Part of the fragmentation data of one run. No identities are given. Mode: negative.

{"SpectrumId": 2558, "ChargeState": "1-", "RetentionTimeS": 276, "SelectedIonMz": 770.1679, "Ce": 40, "peakList": [[78.9591,999],[96.9701,215],[241.0114,89],[247.0313,66]]}

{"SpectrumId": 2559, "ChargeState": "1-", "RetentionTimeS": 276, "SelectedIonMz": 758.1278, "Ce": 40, "peakList": [[78.9591,999],[96.9701,219],[241.0114,199],[242.0147,56]]}

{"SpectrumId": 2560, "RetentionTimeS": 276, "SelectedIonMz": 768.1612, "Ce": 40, "peakList": [[78.9591,999],[96.9701,221],[241.0113,106],[246.0279,46],[247.0313,40]]}

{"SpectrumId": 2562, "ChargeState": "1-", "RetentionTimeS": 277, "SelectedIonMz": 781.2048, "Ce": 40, "peakList": [[78.9591,999],[96.9701,220],[246.0280,73],[247.0313,120]]}

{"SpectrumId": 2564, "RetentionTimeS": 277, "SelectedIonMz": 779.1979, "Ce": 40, "peakList": [[78.9591,999],[96.9701,216],[245.0246,40],[246.0279,75],[247.0312,70]]}

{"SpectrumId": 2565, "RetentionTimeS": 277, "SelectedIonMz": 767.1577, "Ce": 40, "peakList": [[78.9591,999],[96.9701,222],[241.0113,110],[246.0279,46]]}

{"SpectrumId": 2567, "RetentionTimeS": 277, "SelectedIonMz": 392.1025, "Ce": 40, "peakList": [[78.9591,999],[96.9701,156],[247.0312,43]]}

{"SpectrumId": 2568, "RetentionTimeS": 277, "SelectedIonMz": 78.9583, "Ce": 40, "peakList": [[54.1208,43],[56.0262,40],[59.3165,44],[63.9622,67],[64.8447,57],[78.9591,999]]}

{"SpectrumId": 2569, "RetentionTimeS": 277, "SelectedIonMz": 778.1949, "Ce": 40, "peakList": [[78.9591,999],[96.9701,217],[245.0245,48],[246.0280,71],[247.0312,58]]}

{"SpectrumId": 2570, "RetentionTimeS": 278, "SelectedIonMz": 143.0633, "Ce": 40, "peakList": [[97.0678,108],[98.0712,370],[99.0457,999],[100.0491,79],[101.0611,124],[143.0636,45]]}

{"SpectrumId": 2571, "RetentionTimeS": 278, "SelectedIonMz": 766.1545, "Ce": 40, "peakList": [[78.9591,999],[96.9701,218],[241.0113,112]]}

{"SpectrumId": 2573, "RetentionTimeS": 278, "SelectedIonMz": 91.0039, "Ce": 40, "peakList": [[66.7503,90],[80.2280,96],[89.0245,999]]}

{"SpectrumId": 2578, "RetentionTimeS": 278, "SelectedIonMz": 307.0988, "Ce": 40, "peakList": [[139.0444,258],[140.0478,999],[141.0540,162]]}

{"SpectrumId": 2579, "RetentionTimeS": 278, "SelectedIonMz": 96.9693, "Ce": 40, "peakList": [[78.9591,999],[96.9702,215]]}

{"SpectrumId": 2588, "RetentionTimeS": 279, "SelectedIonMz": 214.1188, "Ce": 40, "peakList": [[74.0157,460],[75.0281,50],[76.0314,549],[123.0739,367],[124.0771,999],[151.0961,121],[152.0995,257],[169.1259,78],[214.1188,141]]}

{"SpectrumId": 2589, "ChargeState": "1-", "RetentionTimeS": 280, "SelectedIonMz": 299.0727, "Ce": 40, "peakList": [[135.0310,999],[136.0351,599],[137.0396,109]]}

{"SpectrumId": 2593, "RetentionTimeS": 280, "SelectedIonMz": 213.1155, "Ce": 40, "peakList": [[73.0123,69],[74.0157,493],[75.0279,64],[76.0314,559],[123.0738,400],[124.0771,999],[151.0962,109],[152.0995,277],[169.1254,65],[213.1164,81]]}

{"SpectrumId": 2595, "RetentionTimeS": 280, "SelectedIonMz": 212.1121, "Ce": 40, "peakList": [[74.0157,548],[76.0314,609],[120.9598,77],[122.0705,110],[123.0738,593],[124.0771,999],[151.0960,181],[152.0994,246],[168.0867,82],[169.1258,87]]}

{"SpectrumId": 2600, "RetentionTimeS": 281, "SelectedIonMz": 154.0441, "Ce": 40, "peakList": [[64.9988,45],[66.9943,263],[105.0380,61],[108.9888,181],[110.9844,999],[154.0438,108]]}

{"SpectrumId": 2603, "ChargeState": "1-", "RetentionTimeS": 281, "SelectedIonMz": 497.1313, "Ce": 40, "peakList": [[78.9591,999],[96.9701,197]]}

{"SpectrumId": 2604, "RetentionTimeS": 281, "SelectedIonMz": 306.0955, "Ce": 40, "peakList": [[138.0411,49],[139.0444,346],[140.0477,999],[141.0541,59]]}

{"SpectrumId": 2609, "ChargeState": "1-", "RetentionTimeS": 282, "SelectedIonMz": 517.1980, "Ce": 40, "peakList": [[78.9591,999],[96.9701,226]]}

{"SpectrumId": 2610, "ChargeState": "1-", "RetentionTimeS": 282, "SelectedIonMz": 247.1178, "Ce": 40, "peakList": [[71.0137,51],[73.0294,999],[74.0327,142],[163.0396,75],[181.0501,130]]}

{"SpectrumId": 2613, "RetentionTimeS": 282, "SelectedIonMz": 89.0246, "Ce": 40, "peakList": [[65.7770,20],[79.7751,20],[82.9050,21],[89.0247,999]]}

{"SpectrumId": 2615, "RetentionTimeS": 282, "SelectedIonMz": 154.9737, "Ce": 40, "peakList": [[66.9943,241],[108.9886,53],[110.9844,999],[154.9734,81]]}

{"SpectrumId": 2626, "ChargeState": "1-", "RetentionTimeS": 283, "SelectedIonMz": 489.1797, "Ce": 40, "peakList": [[74.9998,109],[78.9591,483],[127.0770,100],[142.0684,99],[143.0716,267],[171.0666,268],[172.0699,515],[181.0502,157],[189.0770,467],[190.0803,999]]}

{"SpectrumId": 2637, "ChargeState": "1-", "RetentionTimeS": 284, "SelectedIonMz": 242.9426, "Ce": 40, "peakList": [[91.0507,59],[118.9658,63],[146.9608,999],[174.9555,199],[175.0970,91]]}

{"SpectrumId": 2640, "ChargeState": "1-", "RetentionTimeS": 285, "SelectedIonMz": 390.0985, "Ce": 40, "peakList": [[78.9590,999],[96.9700,162]]}

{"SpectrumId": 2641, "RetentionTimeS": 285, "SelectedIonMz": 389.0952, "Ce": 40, "peakList": [[78.9590,999],[96.9700,160]]}

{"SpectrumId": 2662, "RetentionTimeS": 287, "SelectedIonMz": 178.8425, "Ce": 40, "peakList": [[79.9574,89],[92.9941,195],[116.0504,583],[117.0538,249],[122.9589,83],[136.9832,292],[150.9537,168],[158.9504,83],[176.8429,195],[178.8414,999]]}

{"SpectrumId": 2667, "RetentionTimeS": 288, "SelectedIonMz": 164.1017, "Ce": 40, "peakList": [[73.0204,68],[74.0237,53],[87.0364,68],[88.0397,106],[96.9700,63],[120.0450,52],[120.0847,245],[121.0881,999],[122.0945,53],[147.0446,77]]}

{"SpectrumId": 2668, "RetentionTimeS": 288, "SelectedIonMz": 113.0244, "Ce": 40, "peakList": [[68.9955,999],[84.9909,45],[85.0295,74]]}

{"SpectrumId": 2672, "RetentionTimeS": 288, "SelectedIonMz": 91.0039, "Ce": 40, "peakList": [[58.0287,149],[58.9773,88],[71.9624,90],[89.0247,999]]}

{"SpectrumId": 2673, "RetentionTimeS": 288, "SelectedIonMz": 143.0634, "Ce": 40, "peakList": [[97.0678,279],[98.0712,999],[143.0630,148]]}

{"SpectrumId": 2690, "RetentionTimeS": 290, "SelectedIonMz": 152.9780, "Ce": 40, "peakList": [[64.9986,114],[66.9943,204],[108.9887,342],[110.9844,999],[149.0240,44],[151.0396,290]]}

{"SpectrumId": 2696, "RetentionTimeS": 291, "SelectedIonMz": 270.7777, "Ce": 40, "peakList": [[116.0714,115],[126.9047,999],[129.0936,62],[268.7780,90],[270.7774,276]]}

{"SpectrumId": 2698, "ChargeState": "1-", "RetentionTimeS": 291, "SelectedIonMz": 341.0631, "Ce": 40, "peakList": [[78.9590,453],[96.9700,999]]}

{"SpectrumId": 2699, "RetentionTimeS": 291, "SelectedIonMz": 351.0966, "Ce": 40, "peakList": [[78.9590,464],[96.9700,999]]}

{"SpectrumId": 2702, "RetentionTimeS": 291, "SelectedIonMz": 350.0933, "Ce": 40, "peakList": [[78.9590,456],[96.9700,999]]}

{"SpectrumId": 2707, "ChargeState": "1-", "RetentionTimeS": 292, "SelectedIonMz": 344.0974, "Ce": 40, "peakList": [[78.9591,91],[92.0509,321],[93.0542,98],[96.9700,199],[136.0400,999],[137.0434,360]]}

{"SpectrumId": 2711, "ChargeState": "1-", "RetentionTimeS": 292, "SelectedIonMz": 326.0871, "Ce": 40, "peakList": [[78.9591,152],[102.9492,308],[103.9206,81],[116.0505,389],[117.0538,166],[146.9381,351],[160.0399,999],[161.0434,482],[162.0459,62]]}

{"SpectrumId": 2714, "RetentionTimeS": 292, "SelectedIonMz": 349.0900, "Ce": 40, "peakList": [[78.9591,462],[96.9701,999],[136.0401,76],[137.0435,45],[143.0634,40]]}

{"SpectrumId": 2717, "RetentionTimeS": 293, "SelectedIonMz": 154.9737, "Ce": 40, "peakList": [[66.9943,249],[108.9888,81],[110.9844,999],[151.0396,50],[154.9738,80]]}

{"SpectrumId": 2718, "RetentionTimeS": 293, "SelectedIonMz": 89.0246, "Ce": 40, "peakList": [[52.1867,17],[54.7330,16],[55.1089,22],[60.1680,22],[68.9226,19],[71.0139,30],[72.5474,19],[75.8319,18],[89.0247,999]]}

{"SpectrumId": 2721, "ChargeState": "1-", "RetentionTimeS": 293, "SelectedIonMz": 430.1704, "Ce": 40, "peakList": [[59.0135,506],[131.0710,999],[132.0744,59]]}

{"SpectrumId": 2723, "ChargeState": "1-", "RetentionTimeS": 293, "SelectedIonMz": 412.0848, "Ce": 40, "peakList": [[68.9955,856],[78.9589,41],[96.9700,92],[112.9856,999]]}

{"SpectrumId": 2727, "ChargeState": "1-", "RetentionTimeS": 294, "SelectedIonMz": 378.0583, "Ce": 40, "peakList": [[78.9590,992],[96.9700,999],[146.9607,45],[174.9555,97]]}

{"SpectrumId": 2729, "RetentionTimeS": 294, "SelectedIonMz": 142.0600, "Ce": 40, "peakList": [[97.0678,320],[98.0712,999],[142.0601,58]]}

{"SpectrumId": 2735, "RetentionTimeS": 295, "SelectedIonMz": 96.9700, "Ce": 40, "peakList": [[78.9591,999],[96.9700,186]]}

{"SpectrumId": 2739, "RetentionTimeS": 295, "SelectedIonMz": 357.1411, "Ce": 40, "peakList": [[74.0239,44],[78.9591,999],[96.9702,65],[97.0678,52],[98.0711,282],[118.0411,41],[142.0601,195],[143.0635,789]]}

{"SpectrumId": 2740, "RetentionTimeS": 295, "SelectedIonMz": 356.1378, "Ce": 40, "peakList": [[78.9591,999],[96.9701,48],[97.0677,46],[98.0712,163],[142.0601,158],[143.0635,548]]}

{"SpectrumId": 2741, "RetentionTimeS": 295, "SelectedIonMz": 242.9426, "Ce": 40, "peakList": [[118.9659,74],[146.9608,999],[174.9556,212]]}

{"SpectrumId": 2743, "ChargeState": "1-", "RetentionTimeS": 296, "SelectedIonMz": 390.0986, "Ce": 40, "peakList": [[78.9591,999],[96.9701,411]]}

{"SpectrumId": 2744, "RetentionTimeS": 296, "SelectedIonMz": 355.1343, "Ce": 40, "peakList": [[78.9590,999],[96.9700,61],[98.0710,92],[142.0601,128],[143.0634,315]]}

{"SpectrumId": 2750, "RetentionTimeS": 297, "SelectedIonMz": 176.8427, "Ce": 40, "peakList": [[115.0397,67],[118.9659,511],[146.9608,999],[147.9642,51],[176.8428,232]]}

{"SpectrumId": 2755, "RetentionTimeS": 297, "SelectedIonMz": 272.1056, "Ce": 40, "peakList": [[92.0508,76],[93.0544,87],[97.0678,153],[98.0712,491],[124.0690,160],[126.9047,999],[141.0763,64],[142.0792,120],[143.0626,99],[184.1263,151]]}

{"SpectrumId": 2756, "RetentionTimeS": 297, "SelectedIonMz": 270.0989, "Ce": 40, "peakList": [[92.0509,187],[93.0542,86],[97.0677,87],[98.0712,159],[117.0458,82],[126.9047,999],[135.0563,69],[142.0791,56],[180.1132,53],[184.1262,58]]}

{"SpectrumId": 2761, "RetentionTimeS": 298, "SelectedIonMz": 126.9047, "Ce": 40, "peakList": [[80.9942,17],[82.9896,343],[83.0503,100],[84.9854,75],[98.9851,28],[126.9048,999]]}

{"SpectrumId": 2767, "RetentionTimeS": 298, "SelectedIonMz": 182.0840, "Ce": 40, "peakList": [[68.9955,168],[86.9866,125],[90.0830,151],[92.9203,129],[92.9941,799],[112.9857,356],[119.0531,189],[119.0805,178],[120.0565,519],[136.9833,999]]}

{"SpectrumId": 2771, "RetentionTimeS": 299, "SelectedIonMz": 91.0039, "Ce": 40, "peakList": [[55.7132,61],[69.1960,67],[72.4423,81],[89.0247,999]]}

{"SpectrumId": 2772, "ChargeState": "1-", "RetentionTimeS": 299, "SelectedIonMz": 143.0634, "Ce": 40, "peakList": [[97.0678,267],[98.0712,999],[101.0612,159],[143.0631,123]]}

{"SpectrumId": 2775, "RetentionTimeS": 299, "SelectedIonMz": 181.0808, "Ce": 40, "peakList": [[68.9956,131],[86.9866,100],[90.0830,75],[92.9205,95],[92.9942,707],[112.9857,356],[119.0533,106],[119.0806,67],[120.0566,244],[136.9833,999]]}

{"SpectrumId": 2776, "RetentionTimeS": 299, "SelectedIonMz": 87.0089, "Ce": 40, "peakList": [[53.9155,85],[68.9996,99],[70.9854,89],[75.0853,110],[87.0092,999]]}

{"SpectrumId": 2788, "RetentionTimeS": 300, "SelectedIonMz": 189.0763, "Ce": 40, "peakList": [[73.0294,65],[87.9255,286],[100.9536,52],[102.9491,999],[103.9206,241],[146.0608,66],[146.9382,57]]}

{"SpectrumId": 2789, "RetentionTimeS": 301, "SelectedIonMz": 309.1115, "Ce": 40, "peakList": [[143.0632,55],[146.0819,469],[146.9608,999],[147.0854,100],[174.9556,806],[217.1181,67]]}

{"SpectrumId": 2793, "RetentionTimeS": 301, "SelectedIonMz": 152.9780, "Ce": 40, "peakList": [[64.9986,138],[66.9943,229],[108.9887,420],[110.9844,999],[151.0396,68]]}

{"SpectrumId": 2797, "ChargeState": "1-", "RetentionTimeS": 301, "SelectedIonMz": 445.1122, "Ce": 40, "peakList": [[78.9591,999],[96.9701,156]]}

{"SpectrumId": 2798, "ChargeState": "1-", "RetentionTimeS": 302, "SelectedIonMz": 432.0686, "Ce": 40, "peakList": [[78.9591,999],[96.9701,168],[146.0608,45],[241.0110,58]]}

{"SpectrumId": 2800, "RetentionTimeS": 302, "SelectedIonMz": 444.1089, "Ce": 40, "peakList": [[78.9591,999],[96.9701,163]]}

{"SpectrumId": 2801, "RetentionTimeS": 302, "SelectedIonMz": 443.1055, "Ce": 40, "peakList": [[78.9590,999],[96.9701,163]]}

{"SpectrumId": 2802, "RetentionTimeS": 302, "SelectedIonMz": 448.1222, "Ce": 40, "peakList": [[78.9591,999],[96.9701,146],[174.9553,44]]}

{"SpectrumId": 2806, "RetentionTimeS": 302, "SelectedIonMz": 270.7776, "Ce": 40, "peakList": [[104.0622,42],[126.9047,999],[268.7778,72],[270.7773,310]]}

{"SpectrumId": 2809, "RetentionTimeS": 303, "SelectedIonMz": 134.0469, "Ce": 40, "peakList": [[92.0509,999],[107.0370,44],[134.0469,384]]}

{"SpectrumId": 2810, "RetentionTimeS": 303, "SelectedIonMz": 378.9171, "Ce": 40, "peakList": [[78.9591,999],[96.9701,206],[146.9609,174],[174.9556,305],[241.0112,42]]}

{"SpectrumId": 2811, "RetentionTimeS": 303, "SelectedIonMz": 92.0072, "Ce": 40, "peakList": [[65.9896,976],[66.3712,999]]}

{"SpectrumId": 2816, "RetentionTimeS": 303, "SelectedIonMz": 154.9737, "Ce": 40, "peakList": [[64.9987,40],[66.9943,268],[108.9887,85],[110.9844,999],[154.9737,80]]}

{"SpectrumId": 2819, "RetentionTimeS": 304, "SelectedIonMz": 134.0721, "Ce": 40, "peakList": [[92.0509,999]]}

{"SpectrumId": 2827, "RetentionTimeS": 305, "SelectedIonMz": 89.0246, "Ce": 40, "peakList": [[51.2388,20],[52.5957,19],[54.1034,19],[55.5970,19],[62.6947,18],[66.7268,24],[87.0092,26],[89.0247,999]]}

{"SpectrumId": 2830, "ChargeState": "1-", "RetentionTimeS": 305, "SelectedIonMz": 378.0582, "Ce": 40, "peakList": [[78.9591,999],[96.9701,207],[146.9607,201],[174.9556,422],[187.0809,45],[241.0116,44]]}

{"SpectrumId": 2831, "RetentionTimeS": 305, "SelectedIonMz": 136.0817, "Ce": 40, "peakList": [[92.0509,508],[93.0349,999],[93.0542,168],[94.0383,129]]}

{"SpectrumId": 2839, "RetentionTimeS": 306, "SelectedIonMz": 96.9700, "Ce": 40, "peakList": [[78.9591,999],[96.9699,193]]}

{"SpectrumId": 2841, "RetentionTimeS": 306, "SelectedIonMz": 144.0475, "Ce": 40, "peakList": [[97.0679,59],[98.0519,215],[98.0712,385],[99.0553,639],[101.0612,999],[144.0467,104]]}

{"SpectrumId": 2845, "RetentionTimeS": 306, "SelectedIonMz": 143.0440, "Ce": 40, "peakList": [[97.0485,63],[97.0678,171],[98.0519,337],[98.0712,588],[99.0552,999],[101.0611,297],[143.0446,41]]}

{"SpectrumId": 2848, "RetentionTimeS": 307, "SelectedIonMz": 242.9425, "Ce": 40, "peakList": [[118.9659,63],[146.9608,999],[174.9556,196]]}

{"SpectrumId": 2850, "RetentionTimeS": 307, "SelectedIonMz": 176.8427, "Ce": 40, "peakList": [[118.9659,487],[146.9608,999],[147.9642,41],[176.8428,180]]}

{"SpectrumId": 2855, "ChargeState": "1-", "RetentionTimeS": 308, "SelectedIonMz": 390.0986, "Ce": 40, "peakList": [[78.9591,999],[96.9701,170],[146.9607,54],[174.9558,61]]}

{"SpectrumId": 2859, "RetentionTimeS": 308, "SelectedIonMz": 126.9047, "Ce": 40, "peakList": [[80.9939,16],[82.9896,256],[83.0504,38],[84.9854,66],[98.9850,16],[126.9048,999]]}

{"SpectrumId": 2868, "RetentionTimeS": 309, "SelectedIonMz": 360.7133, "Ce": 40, "peakList": [[61.9882,182],[112.9858,55],[126.9048,999],[146.9610,58],[151.0781,49],[152.0806,125],[174.9560,65],[269.0001,41],[360.7158,151]]}

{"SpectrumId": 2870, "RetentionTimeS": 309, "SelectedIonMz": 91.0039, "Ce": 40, "peakList": [[51.7456,85],[53.3953,82],[60.0202,89],[89.0247,999]]}

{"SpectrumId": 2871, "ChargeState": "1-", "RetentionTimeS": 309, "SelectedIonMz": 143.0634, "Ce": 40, "peakList": [[97.0678,268],[98.0712,999],[99.0553,190],[101.0612,72],[143.0631,140]]}

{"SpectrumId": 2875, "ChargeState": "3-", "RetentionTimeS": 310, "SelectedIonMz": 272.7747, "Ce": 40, "peakList": [[126.9047,999],[152.0803,80],[270.7769,354],[272.7750,319]]}

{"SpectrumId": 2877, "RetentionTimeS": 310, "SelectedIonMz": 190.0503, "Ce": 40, "peakList": [[87.9255,290],[92.0508,44],[100.9538,44],[102.9492,999],[103.9206,241],[146.0606,51],[146.9382,54]]}

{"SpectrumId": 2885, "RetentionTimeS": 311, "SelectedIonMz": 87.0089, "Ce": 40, "peakList": [[79.1562,79],[87.0090,999]]}

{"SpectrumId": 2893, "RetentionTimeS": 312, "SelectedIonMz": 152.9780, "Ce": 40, "peakList": [[64.9986,119],[66.9943,208],[108.9887,414],[110.9844,999],[151.0398,50]]}

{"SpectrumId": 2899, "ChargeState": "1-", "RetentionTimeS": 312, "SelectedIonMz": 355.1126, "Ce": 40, "peakList": [[92.0509,114],[146.0512,107],[146.0616,151],[147.0645,277],[148.0675,343],[149.0707,999],[150.0743,285],[161.0434,128],[193.0606,268],[194.0640,92]]}

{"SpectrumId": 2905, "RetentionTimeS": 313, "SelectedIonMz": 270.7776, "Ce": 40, "peakList": [[126.9047,999],[152.0806,72],[268.7778,72],[270.7773,288]]}

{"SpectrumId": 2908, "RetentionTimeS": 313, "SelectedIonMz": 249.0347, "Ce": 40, "peakList": [[112.9857,194],[121.0293,94],[181.0478,604],[182.0513,56],[194.9970,678],[196.0003,64],[220.9764,155],[222.9919,999],[223.9950,96]]}

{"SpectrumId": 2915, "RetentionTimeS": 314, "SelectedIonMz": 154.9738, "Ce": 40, "peakList": [[66.9943,254],[108.9887,74],[110.9845,999],[154.9739,74]]}

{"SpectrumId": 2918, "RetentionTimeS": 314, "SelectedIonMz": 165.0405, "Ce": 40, "peakList": [[93.0350,67],[121.0293,999],[122.0326,90]]}

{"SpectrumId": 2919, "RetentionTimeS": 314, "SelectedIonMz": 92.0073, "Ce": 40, "peakList": [[53.9802,926],[58.6209,999]]}

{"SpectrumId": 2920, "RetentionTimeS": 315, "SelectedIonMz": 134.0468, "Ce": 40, "peakList": [[92.0256,49],[92.0509,999],[134.0470,418]]}

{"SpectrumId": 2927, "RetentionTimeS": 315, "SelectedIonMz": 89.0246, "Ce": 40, "peakList": [[57.3786,19],[58.8165,28],[89.0247,999]]}

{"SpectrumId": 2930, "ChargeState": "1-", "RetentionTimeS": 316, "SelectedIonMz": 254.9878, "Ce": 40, "peakList": [[80.0268,57],[108.0219,999],[109.0248,58],[113.0008,52],[121.0292,354],[161.0216,154],[167.0090,80],[187.0008,774],[188.0042,84],[210.9985,134]]}

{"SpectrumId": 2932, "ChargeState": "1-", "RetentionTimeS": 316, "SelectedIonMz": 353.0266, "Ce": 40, "peakList": [[121.0292,999],[122.0326,76],[165.0189,300]]}

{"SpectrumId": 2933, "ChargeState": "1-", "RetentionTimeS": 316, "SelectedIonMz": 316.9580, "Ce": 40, "peakList": [[112.9857,243],[121.0295,50],[194.9969,160],[220.9766,79],[222.9919,999],[223.9955,88],[248.9711,118]]}

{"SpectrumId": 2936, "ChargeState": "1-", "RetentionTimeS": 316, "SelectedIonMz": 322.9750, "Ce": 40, "peakList": [[108.0220,274],[121.0292,102],[146.9608,169],[187.0009,999],[188.0049,96],[229.0085,45]]}

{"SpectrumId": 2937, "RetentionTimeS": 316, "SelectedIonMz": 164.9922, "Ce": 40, "peakList": [[93.0349,62],[121.0292,999],[122.0327,84]]}

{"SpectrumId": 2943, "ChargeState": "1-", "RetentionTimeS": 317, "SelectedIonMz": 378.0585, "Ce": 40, "peakList": [[78.9591,999],[96.9701,215],[146.9608,273],[174.9557,582],[222.9917,85]]}

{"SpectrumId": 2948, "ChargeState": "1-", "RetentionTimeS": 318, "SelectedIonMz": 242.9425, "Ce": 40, "peakList": [[118.9660,65],[146.9608,999],[174.9556,222]]}

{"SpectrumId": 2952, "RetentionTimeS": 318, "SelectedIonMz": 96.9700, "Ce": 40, "peakList": [[78.9591,999],[96.9700,176]]}

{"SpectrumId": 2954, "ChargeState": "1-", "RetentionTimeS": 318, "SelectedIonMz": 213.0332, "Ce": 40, "peakList": [[134.0070,63],[165.9838,999],[166.9877,398],[167.9910,40],[181.0073,609],[182.0112,296],[183.0138,40]]}

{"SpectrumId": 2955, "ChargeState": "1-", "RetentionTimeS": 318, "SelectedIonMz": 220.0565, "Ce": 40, "peakList": [[58.9789,71],[108.9888,104],[152.9776,67],[169.9971,89],[171.0007,534],[172.0041,999],[173.0095,78],[186.0243,103],[187.0275,390],[188.0311,553]]}

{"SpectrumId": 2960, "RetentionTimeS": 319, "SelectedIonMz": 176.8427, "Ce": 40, "peakList": [[118.9660,553],[146.9608,999],[147.9645,42],[176.8430,182]]}

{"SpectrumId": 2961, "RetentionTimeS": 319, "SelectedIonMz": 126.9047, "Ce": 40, "peakList": [[82.9896,250],[83.0503,42],[84.9853,73],[98.9849,15],[126.9047,999]]}

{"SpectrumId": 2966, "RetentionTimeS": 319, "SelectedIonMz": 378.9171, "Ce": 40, "peakList": [[78.9591,999],[96.9701,189],[146.9609,327],[174.9556,654]]}

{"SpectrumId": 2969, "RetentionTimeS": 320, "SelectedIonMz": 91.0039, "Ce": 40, "peakList": [[68.9861,77],[69.4476,93],[89.0246,999]]}

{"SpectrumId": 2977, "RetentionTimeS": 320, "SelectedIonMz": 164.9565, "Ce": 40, "peakList": [[96.9700,100],[121.0292,999],[122.0326,75],[136.9321,69],[147.0450,45]]}

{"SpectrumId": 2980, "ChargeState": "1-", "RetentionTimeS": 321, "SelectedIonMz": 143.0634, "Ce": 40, "peakList": [[85.9302,48],[97.0678,281],[98.0712,999],[99.0553,56],[101.0611,41],[143.0631,138]]}

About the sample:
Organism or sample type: Caenorhabditis elegans
Treatment: heat shock
Method: negative mode
Fraction: 4.5-5 min
This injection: fractionation: fraction 4.5-5 min
Study: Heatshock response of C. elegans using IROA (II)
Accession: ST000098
